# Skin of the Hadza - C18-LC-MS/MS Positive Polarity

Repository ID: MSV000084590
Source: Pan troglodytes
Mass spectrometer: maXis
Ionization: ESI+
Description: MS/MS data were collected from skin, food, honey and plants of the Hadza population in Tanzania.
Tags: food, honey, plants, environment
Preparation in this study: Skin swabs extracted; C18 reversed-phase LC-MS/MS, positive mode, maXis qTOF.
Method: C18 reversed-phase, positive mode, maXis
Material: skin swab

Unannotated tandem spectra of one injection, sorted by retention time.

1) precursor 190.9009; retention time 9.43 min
175.087, 1.000;
172.108, 0.688;
119.046, 0.675;
130.086, 0.636;
131.084, 0.623;
163.088, 0.611;
133.103, 0.454;
150.103, 0.415;
170.088, 0.130

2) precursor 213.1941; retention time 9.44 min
154.147, 1.000;
195.096, 1.000;
168.076, 0.909;
121.075, 0.800;
133.100, 0.800;
186.120, 0.800;
199.109, 0.764;
94.065, 0.745;
202.026, 0.673;
195.129, 0.618;
151.950, 0.509

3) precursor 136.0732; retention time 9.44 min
136.074, 1.000;
84.532, 0.049;
90.313, 0.049

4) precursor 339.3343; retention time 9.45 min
339.335, 1.000;
337.104, 0.388;
270.979, 0.183;
125.131, 0.178;
224.078, 0.167;
212.076, 0.164;
322.262, 0.159;
203.051, 0.148;
175.113, 0.146;
225.084, 0.140;
191.896, 0.137;
262.823, 0.137;
279.182, 0.135;
321.363, 0.132;
107.089, 0.129;
226.949, 0.127;
110.914, 0.124;
135.115, 0.121;
322.306, 0.121;
97.072, 0.119;
285.174, 0.119;
281.133, 0.116

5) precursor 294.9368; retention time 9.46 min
226.951, 1.000;
90.976, 0.555;
158.965, 0.480;
283.126, 0.386;
213.116, 0.327;
208.208, 0.312;
247.216, 0.302;
237.256, 0.292;
159.975, 0.287;
161.016, 0.277;
247.958, 0.277;
135.120, 0.272;
254.287, 0.272;
155.052, 0.267;
107.967, 0.262;
277.140, 0.262;
111.113, 0.233;
227.954, 0.228;
237.137, 0.228;
99.081, 0.203;
199.087, 0.203;
277.084, 0.193

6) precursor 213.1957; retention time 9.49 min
213.193, 1.000;
111.035, 0.537;
82.940, 0.358;
171.095, 0.350;
97.100, 0.301;
194.150, 0.301;
153.161, 0.285;
155.089, 0.146;
96.004, 0.106;
120.086, 0.106

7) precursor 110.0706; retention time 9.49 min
97.006, 1.000;
110.073, 0.776;
93.056, 0.707

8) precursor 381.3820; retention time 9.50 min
381.382, 1.000;
379.194, 0.331;
219.205, 0.238;
338.341, 0.224;
379.227, 0.217;
171.152, 0.207;
321.310, 0.186;
365.119, 0.186;
141.981, 0.179;
187.000, 0.179;
335.283, 0.176;
107.969, 0.169;
243.942, 0.169;
256.961, 0.166;
252.221, 0.162;
182.157, 0.152;
348.290, 0.152;
184.986, 0.148;
194.158, 0.148;
302.817, 0.148;
367.264, 0.145;
379.361, 0.145

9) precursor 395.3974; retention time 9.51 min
393.213, 1.000;
250.161, 0.432;
395.393, 0.415;
226.946, 0.386;
247.151, 0.386;
224.072, 0.375;
283.280, 0.375;
239.199, 0.369;
393.363, 0.369;
350.378, 0.335;
328.967, 0.324;
378.329, 0.318;
393.307, 0.318;
335.323, 0.290;
297.279, 0.284;
270.972, 0.267;
182.085, 0.261;
350.334, 0.261;
184.891, 0.256;
323.312, 0.250;
393.485, 0.233;
336.186, 0.216

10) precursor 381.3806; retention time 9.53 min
381.380, 1.000;
379.192, 0.322;
338.335, 0.292;
350.270, 0.266;
137.128, 0.262;
296.310, 0.236;
366.316, 0.229;
151.153, 0.225;
243.940, 0.221;
261.037, 0.217;
292.312, 0.206;
323.119, 0.206;
265.826, 0.202;
349.307, 0.202;
379.369, 0.198;
213.195, 0.191;
195.173, 0.183;
222.221, 0.183;
379.318, 0.183;
267.117, 0.180;
280.223, 0.169;
180.145, 0.154

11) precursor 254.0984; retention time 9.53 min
254.097, 1.000;
172.096, 0.769;
209.141, 0.264;
213.942, 0.253;
169.086, 0.247;
99.114, 0.242;
239.150, 0.236;
164.092, 0.225;
120.077, 0.203;
184.888, 0.198;
237.103, 0.159;
159.088, 0.154;
214.116, 0.093;
177.108, 0.088;
228.068, 0.027

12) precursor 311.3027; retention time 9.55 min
311.305, 1.000;
268.295, 0.401;
239.149, 0.337;
242.844, 0.302;
220.207, 0.297;
134.086, 0.292;
226.108, 0.292;
174.012, 0.287;
107.965, 0.272;
309.133, 0.248;
135.041, 0.238;
172.111, 0.233;
95.083, 0.228;
209.133, 0.213;
294.267, 0.208;
211.084, 0.203;
158.958, 0.198;
176.035, 0.198;
241.177, 0.183;
292.159, 0.183;
162.104, 0.144;
309.202, 0.144

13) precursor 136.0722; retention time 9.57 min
136.072, 1.000;
118.996, 0.361;
118.061, 0.222;
122.963, 0.125

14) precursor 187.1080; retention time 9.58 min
141.107, 1.000;
101.965, 0.844;
128.961, 0.844;
181.977, 0.813;
119.974, 0.719;
163.962, 0.625;
173.093, 0.594;
142.882, 0.515;
141.995, 0.328;
145.089, 0.203

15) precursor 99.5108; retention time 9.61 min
80.937, 1.000

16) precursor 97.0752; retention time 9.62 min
97.077, 1.000

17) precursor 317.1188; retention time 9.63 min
317.123, 1.000;
158.962, 0.345;
255.093, 0.310;
191.026, 0.293;
151.074, 0.281;
174.099, 0.281;
259.184, 0.276;
188.035, 0.264;
288.170, 0.264;
205.138, 0.259;
226.117, 0.253;
90.975, 0.241;
300.107, 0.241;
315.185, 0.213;
223.794, 0.207;
175.956, 0.195;
272.138, 0.190;
269.214, 0.184;
199.146, 0.178;
148.939, 0.155;
245.118, 0.138;
181.951, 0.069

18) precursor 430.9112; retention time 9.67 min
226.949, 1.000;
429.277, 0.863;
125.075, 0.443;
138.150, 0.426;
429.347, 0.377;
90.977, 0.361;
227.003, 0.361;
344.357, 0.355;
184.888, 0.306;
158.965, 0.284;
185.884, 0.273;
301.141, 0.268;
219.126, 0.262;
359.329, 0.262;
370.135, 0.257;
168.863, 0.246;
166.151, 0.240;
216.915, 0.240;
383.297, 0.240;
232.900, 0.235;
413.196, 0.224;
227.951, 0.213

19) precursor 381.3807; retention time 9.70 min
381.383, 1.000;
338.338, 0.382;
379.194, 0.319;
226.952, 0.267;
176.933, 0.252;
251.242, 0.230;
315.202, 0.230;
119.089, 0.226;
336.324, 0.200;
107.969, 0.196;
347.278, 0.196;
311.924, 0.193;
97.098, 0.189;
316.128, 0.189;
129.101, 0.185;
277.295, 0.185;
311.293, 0.185;
336.361, 0.178;
164.092, 0.174;
255.239, 0.170;
379.365, 0.170;
252.882, 0.167

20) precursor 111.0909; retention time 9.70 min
111.091, 1.000;
100.015, 0.239;
109.015, 0.205

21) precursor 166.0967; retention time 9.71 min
166.096, 1.000;
124.087, 0.422;
107.060, 0.100;
125.068, 0.066;
125.110, 0.049;
137.944, 0.049;
139.098, 0.048;
107.011, 0.046;
80.946, 0.044;
150.064, 0.043;
151.099, 0.042;
149.087, 0.041;
125.086, 0.040;
123.878, 0.020;
97.074, 0.014

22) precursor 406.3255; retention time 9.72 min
406.327, 1.000;
360.331, 0.368;
135.001, 0.305;
90.981, 0.199;
134.015, 0.190;
371.843, 0.181;
152.044, 0.178;
362.342, 0.168;
221.182, 0.165;
268.109, 0.165;
391.291, 0.165;
197.069, 0.159;
361.321, 0.150;
222.194, 0.143;
270.972, 0.143;
155.116, 0.137;
243.213, 0.137;
250.175, 0.134;
404.209, 0.134;
296.269, 0.131;
185.159, 0.125;
404.341, 0.106

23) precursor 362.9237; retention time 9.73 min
226.949, 1.000;
158.963, 0.851;
361.145, 0.781;
90.976, 0.284;
234.931, 0.284;
361.198, 0.279;
80.948, 0.269;
348.316, 0.259;
235.105, 0.254;
361.285, 0.239;
161.012, 0.229;
347.159, 0.229;
163.072, 0.219;
346.178, 0.219;
330.281, 0.214;
316.145, 0.209;
193.071, 0.199;
347.322, 0.184;
318.312, 0.179;
256.056, 0.174;
271.083, 0.169;
361.261, 0.169

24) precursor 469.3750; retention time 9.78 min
469.376, 1.000;
467.362, 0.203;
208.883, 0.198;
287.171, 0.175;
129.105, 0.147;
89.055, 0.143;
466.533, 0.143;
286.041, 0.141;
371.046, 0.136;
216.924, 0.131;
175.105, 0.129;
359.163, 0.129;
200.954, 0.122;
383.282, 0.113;
389.178, 0.113;
154.060, 0.108;
226.952, 0.108;
413.345, 0.108;
219.011, 0.106;
467.817, 0.106;
227.198, 0.104;
206.893, 0.092

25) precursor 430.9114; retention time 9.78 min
226.951, 1.000;
158.962, 0.640;
90.974, 0.468;
429.272, 0.429;
306.178, 0.309;
423.742, 0.292;
363.923, 0.288;
226.120, 0.275;
429.323, 0.266;
149.070, 0.258;
166.092, 0.253;
429.233, 0.253;
384.329, 0.249;
395.190, 0.245;
296.995, 0.232;
261.059, 0.227;
311.293, 0.227;
227.950, 0.219;
428.342, 0.219;
294.931, 0.210;
429.203, 0.210;
208.894, 0.206

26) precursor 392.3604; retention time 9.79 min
392.359, 1.000;
349.358, 0.364;
356.170, 0.305;
124.075, 0.268;
227.195, 0.260;
377.321, 0.247;
319.278, 0.239;
375.341, 0.226;
134.997, 0.218;
224.080, 0.218;
282.230, 0.213;
226.951, 0.209;
167.031, 0.193;
90.971, 0.188;
281.242, 0.188;
307.199, 0.188;
349.263, 0.184;
158.965, 0.180;
163.034, 0.180;
80.944, 0.176;
136.113, 0.176;
350.955, 0.176

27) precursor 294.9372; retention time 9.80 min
226.950, 1.000;
90.975, 0.755;
158.967, 0.535;
154.943, 0.279;
237.103, 0.230;
265.254, 0.208;
110.097, 0.201;
253.109, 0.197;
254.116, 0.197;
227.950, 0.193;
178.107, 0.186;
132.981, 0.171;
235.177, 0.164;
125.129, 0.156;
207.125, 0.156;
130.099, 0.145;
143.025, 0.145;
134.997, 0.134;
194.108, 0.130;
163.901, 0.119;
245.815, 0.119;
161.017, 0.104

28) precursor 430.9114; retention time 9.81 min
226.950, 1.000;
158.963, 0.578;
429.279, 0.345;
90.978, 0.342;
90.992, 0.204;
429.351, 0.204;
297.005, 0.201;
350.334, 0.185;
224.071, 0.172;
383.243, 0.169;
109.102, 0.166;
311.184, 0.166;
371.157, 0.166;
85.098, 0.156;
424.212, 0.156;
362.926, 0.153;
428.323, 0.153;
184.896, 0.141;
227.954, 0.137;
91.979, 0.134;
161.015, 0.134;
218.925, 0.125

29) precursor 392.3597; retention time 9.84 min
375.333, 1.000;
224.070, 0.894;
184.894, 0.879;
225.123, 0.834;
280.266, 0.834;
311.163, 0.834;
325.095, 0.834;
349.350, 0.834;
142.154, 0.803;
289.291, 0.803;
106.953, 0.773;
269.172, 0.773;
274.060, 0.773;
203.119, 0.742;
205.084, 0.727;
179.090, 0.712;
226.955, 0.712;
350.375, 0.697;
115.080, 0.682;
90.976, 0.667;
120.003, 0.636;
128.952, 0.636

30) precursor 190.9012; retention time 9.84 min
174.107, 1.000;
110.072, 0.825;
149.109, 0.775;
119.048, 0.638;
150.106, 0.625;
189.121, 0.625;
167.937, 0.525

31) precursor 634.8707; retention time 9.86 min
226.951, 1.000;
631.480, 0.665;
430.910, 0.644;
632.439, 0.608;
362.929, 0.573;
611.358, 0.539;
498.901, 0.518;
419.158, 0.434;
161.015, 0.420;
200.976, 0.420;
479.182, 0.420;
267.263, 0.413;
420.873, 0.399;
449.184, 0.385;
352.898, 0.371;
477.182, 0.364;
498.815, 0.357;
158.963, 0.350;
462.487, 0.343;
563.234, 0.343;
422.752, 0.336;
336.324, 0.322

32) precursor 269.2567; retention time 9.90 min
269.258, 1.000;
226.255, 0.141;
202.994, 0.132;
228.149, 0.128;
238.154, 0.126;
172.100, 0.119;
187.090, 0.109;
165.003, 0.102;
225.194, 0.096;
136.108, 0.092;
155.053, 0.087;
135.006, 0.081;
220.003, 0.073;
226.147, 0.030;
176.035, 0.028;
167.186, 0.011;
229.849, 0.011

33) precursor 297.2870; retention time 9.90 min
297.288, 1.000;
227.952, 0.232;
184.886, 0.154;
224.084, 0.124;
224.034, 0.120;
159.970, 0.117;
191.180, 0.115;
226.144, 0.115;
279.089, 0.107;
143.158, 0.105;
146.104, 0.105;
164.079, 0.102;
252.916, 0.095;
295.277, 0.095;
239.066, 0.085;
255.287, 0.083;
295.215, 0.081;
240.190, 0.073;
254.294, 0.073;
203.110, 0.061;
240.146, 0.059;
228.948, 0.056

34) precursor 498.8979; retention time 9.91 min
226.949, 1.000;
90.976, 0.350;
227.954, 0.264;
362.927, 0.249;
158.964, 0.244;
257.193, 0.167;
89.061, 0.165;
226.989, 0.157;
296.994, 0.155;
491.282, 0.150;
219.049, 0.145;
456.181, 0.145;
412.352, 0.142;
269.041, 0.137;
496.265, 0.135;
184.887, 0.122;
294.932, 0.119;
366.160, 0.119;
144.068, 0.117;
269.263, 0.117;
432.839, 0.107;
177.110, 0.102

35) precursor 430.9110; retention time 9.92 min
226.952, 1.000;
158.963, 0.662;
90.974, 0.188;
429.280, 0.130;
294.954, 0.124;
387.156, 0.124;
159.970, 0.118;
227.955, 0.118;
195.173, 0.110;
318.014, 0.110;
193.137, 0.106;
341.129, 0.104;
362.935, 0.100;
415.251, 0.100;
429.239, 0.100;
270.190, 0.096;
388.229, 0.094;
363.165, 0.090;
387.232, 0.090;
429.350, 0.088;
429.251, 0.086;
296.100, 0.082

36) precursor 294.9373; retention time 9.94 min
226.951, 1.000;
158.962, 0.764;
90.976, 0.379;
227.011, 0.155;
95.084, 0.136;
237.117, 0.126;
182.195, 0.122;
154.189, 0.120;
265.135, 0.103;
210.111, 0.101;
91.979, 0.098;
209.072, 0.094;
265.265, 0.089;
259.235, 0.087;
153.159, 0.084;
224.127, 0.084;
95.028, 0.082;
121.096, 0.079;
159.959, 0.079;
155.123, 0.077;
293.091, 0.075;
143.082, 0.073

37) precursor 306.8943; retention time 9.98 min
305.161, 1.000;
124.087, 0.711;
278.892, 0.650;
183.122, 0.572;
90.977, 0.533;
186.919, 0.517;
282.889, 0.344;
204.876, 0.328;
286.064, 0.328;
186.864, 0.311;
249.132, 0.306;
303.142, 0.294;
165.112, 0.289;
146.980, 0.278;
222.870, 0.278;
218.869, 0.272;
251.896, 0.272;
248.152, 0.267;
169.042, 0.261;
226.099, 0.261;
125.100, 0.256;
208.816, 0.256

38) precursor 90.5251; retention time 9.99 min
88.022, 1.000;
79.017, 0.615;
87.004, 0.433;
88.005, 0.159;
88.999, 0.067;
89.024, 0.054;
79.995, 0.047
